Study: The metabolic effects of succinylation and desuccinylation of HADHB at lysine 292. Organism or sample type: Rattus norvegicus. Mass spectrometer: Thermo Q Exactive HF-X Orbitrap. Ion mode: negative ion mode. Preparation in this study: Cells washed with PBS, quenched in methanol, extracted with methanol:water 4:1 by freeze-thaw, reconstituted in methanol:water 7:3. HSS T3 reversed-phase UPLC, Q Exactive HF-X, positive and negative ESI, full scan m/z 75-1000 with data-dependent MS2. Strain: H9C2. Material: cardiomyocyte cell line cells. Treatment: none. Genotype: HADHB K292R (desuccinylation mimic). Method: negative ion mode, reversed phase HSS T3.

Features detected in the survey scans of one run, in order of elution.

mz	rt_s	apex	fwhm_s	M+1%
124.0063	297	4.7e5	11	-
143.9903	297	4.3e5	33	-
242.0788	297	4.1e5	14	-
211.0965	298	1.1e6	8	-
178.0863	298	1.0e6	5	-
558.2279	298	8.4e5	5	-
299.0063	298	5.1e5	26	-
317.0162	298	3.7e5	12	-
167.0704	299	9.4e5	7	-
133.0131	299	5.6e5	55	-
330.1742	299	5.6e5	5	-
163.0917	299	1.0e6	20	-
279.1218	300	1.4e6	9	-
231.1239	300	5.7e5	8	-
234.1578	301	4.4e5	13	-
125.0961	302	3.6e6	5	-
243.1238	302	1.1e6	5	-
209.0663	302	5.4e5	13	-
154.0502	302	4.7e5	25	-
159.8930	302	4.5e5	57	-
308.1512	302	4.4e5	4	-
382.5504	302	4.0e5	6	-
155.0339	302	3.6e5	14	-
158.0602	302	7.6e5	17	-
254.9587	302	3.9e5	24	-
167.1069	302	3.7e5	15	-
180.0582	302	3.7e5	23	-
155.0009	303	2.4e6	83	-
201.0244	303	9.0e5	77	-
148.0153	303	7.3e5	6	-
257.0584	303	4.4e5	3	-
264.1272	303	3.8e5	5	-
263.1289	303	3.6e5	6	-
195.1016	304	3.0e6	5	-
127.0756	304	1.8e6	5	-
269.0881	304	1.7e6	12	18
193.0496	304	1.3e6	5	-
160.0518	304	1.2e6	3	-
210.9301	304	1.1e6	60	-
357.2218	304	8.7e5	6	-
237.1112	304	8.3e5	5	-
167.9738	304	8.0e5	3	-
151.0504	304	7.3e5	8	-
377.0359	304	7.3e5	8	-
153.1276	304	5.5e5	5	-
235.9784	304	5.1e5	57	-
126.0299	304	5.0e5	27	-
338.0479	304	3.9e5	9	-
260.9751	304	3.6e5	11	-
192.9446	305	1.4e6	5	-
262.1704	305	1.2e6	4	43
287.1507	305	1.1e6	6	-
525.3489	305	5.9e5	5	-
600.3258	305	5.7e5	12	-
109.0396	305	4.1e5	15	-
322.1658	305	4.0e5	7	-
303.0834	305	3.8e5	16	-
285.1704	305	3.7e5	16	-
181.9732	305	1.0e6	5	-
111.0440	305	5.1e5	74	-
333.0917	305	4.5e5	3	-
240.0803	305	4.2e5	11	-
208.0624	305	3.8e5	11	-
162.0481	305	3.6e5	27	-
125.0345	305	3.5e5	14	-
386.2115	306	1.6e6	5	-
164.0169	306	1.3e6	5	-
348.1446	306	1.3e6	4	-
702.2465	306	4.5e5	4	-
265.1087	306	3.6e5	13	-
85.0032	306	3.6e5	11	-
154.9895	307	1.9e6	5	-
301.0694	307	7.5e5	7	-
490.2213	307	5.7e5	4	-
634.2682	307	5.4e5	8	-
402.0101	307	4.3e5	15	-
96.9209	307	3.8e5	14	-
502.1128	308	1.5e6	4	-
524.2396	308	7.1e5	3	-
339.1811	308	6.5e5	3	-
509.2842	308	5.0e5	11	-
109.0285	308	4.9e5	33	-
191.0708	308	4.1e5	19	-
149.0597	308	3.3e6	6	-
238.9682	308	4.3e5	31	-
291.1238	308	4.3e5	6	-
227.1641	308	3.7e5	22	-
522.2794	309	8.3e5	15	-
514.2807	309	6.7e5	7	-
139.0753	309	6.5e5	15	-
257.1756	309	4.5e5	28	-
199.0186	309	4.1e5	7	-
297.1344	309	4.0e5	8	-
558.9007	309	3.9e5	11	-
273.1270	309	3.8e5	13	-
294.9809	309	3.6e5	6	-
357.0618	310	4.0e6	5	17
98.9550	310	9.5e5	4	-
362.1604	310	5.8e5	5	-
231.9783	310	5.3e5	50	-
151.0755	310	4.7e5	4	-
324.1795	311	3.5e6	4	20
340.1530	311	3.3e6	5	-
300.1351	311	2.0e6	4	-
224.1654	311	6.1e5	3	-
509.2904	311	5.1e5	5	-
243.1580	311	4.9e5	14	-
344.9779	311	4.1e5	10	-
225.1485	311	2.1e6	5	-
264.1571	311	2.1e6	5	-
326.1430	311	1.5e6	8	31
241.2164	311	1.4e6	247	-
305.1711	311	8.2e5	3	-
87.0109	311	4.8e5	5	-
126.0654	311	4.7e5	10	-
302.1318	311	4.6e5	4	-
161.0360	311	3.6e5	5	-
138.1337	311	3.6e5	17	-
299.0273	312	1.5e6	4	-
283.1547	312	1.2e6	5	-
247.0971	312	8.8e5	5	-
314.1972	312	8.4e5	5	-
235.1325	312	6.3e5	6	-
257.2391	312	4.7e5	56	-
335.1757	312	3.9e5	5	-
201.1481	313	2.1e6	4	-
271.1179	313	8.6e5	7	-
590.1998	313	7.7e5	6	-
221.1179	313	4.8e5	7	-
450.1723	314	1.7e6	3	-
401.0874	314	1.5e6	4	-
183.1384	314	4.0e5	10	-
227.1290	315	2.5e6	7	18
558.2289	316	2.9e6	4	30
255.0549	316	1.6e6	4	-
329.2326	316	1.6e6	8	22
219.0657	316	6.4e5	4	-
241.0379	316	6.0e5	6	-
96.9625	316	3.5e5	3	-
292.1591	317	2.2e6	4	-
241.1080	317	1.1e6	4	-
165.0545	317	9.4e5	8	-
166.0860	317	6.0e5	5	-
267.1603	317	1.6e6	5	-
91.0275	317	3.7e5	25	-
231.0636	318	2.4e6	4	12
556.2159	318	2.2e6	4	-
236.9698	318	2.2e6	79	-
290.1966	318	1.7e6	4	-
171.9794	318	1.4e6	4	-
338.1789	318	1.2e6	10	-
199.8043	318	1.1e6	44	-
244.1013	318	8.3e5	8	-
207.0191	318	4.7e5	3	-
191.1070	318	4.2e5	9	-
118.0399	318	4.1e5	7	-
207.0506	318	4.0e5	7	-
218.0059	318	4.0e5	14	-
223.0973	318	3.6e5	16	-
197.8076	319	2.3e6	69	-
301.0049	319	1.2e6	4	-
423.2644	319	9.9e5	7	-
207.0658	319	8.1e5	5	-
108.0444	319	5.5e5	77	-
140.0344	319	4.6e5	38	-
169.8331	319	4.0e5	18	-
87.0109	319	3.9e5	6	-
112.9892	319	3.7e5	29	-
193.0866	319	3.7e5	8	-
299.1855	319	3.5e5	5	-
187.1335	320	3.3e6	5	-
232.9745	320	3.1e6	98	-
235.1444	320	1.3e6	8	-
127.1118	320	6.5e5	13	-
309.1007	320	4.7e5	14	-
156.0292	320	4.3e5	46	-
94.9894	320	4.1e5	26	-
290.1401	321	5.3e6	5	15
526.2228	321	4.1e6	5	23
245.0788	321	1.4e6	4	-
247.0970	321	1.0e6	4	-
329.0692	321	5.6e5	8	-
265.1084	321	5.6e5	6	-
160.9349	321	3.9e5	10	-
522.1965	322	2.8e6	4	29
207.1390	322	2.5e6	5	-
239.1286	322	1.6e6	13	-
83.0241	322	6.8e5	7	-
378.9926	322	6.6e5	10	-
136.8617	322	4.7e5	13	-
109.0285	322	4.2e5	31	-
83.0352	322	3.7e5	23	-
109.0396	322	3.6e5	13	-
244.1364	323	4.2e6	8	22
291.1243	323	4.0e6	5	17
179.0698	323	8.7e5	8	-
488.2448	323	7.7e5	8	-
261.1123	323	7.3e5	6	-
297.1707	323	5.6e5	20	-
160.9553	323	5.5e5	5	-
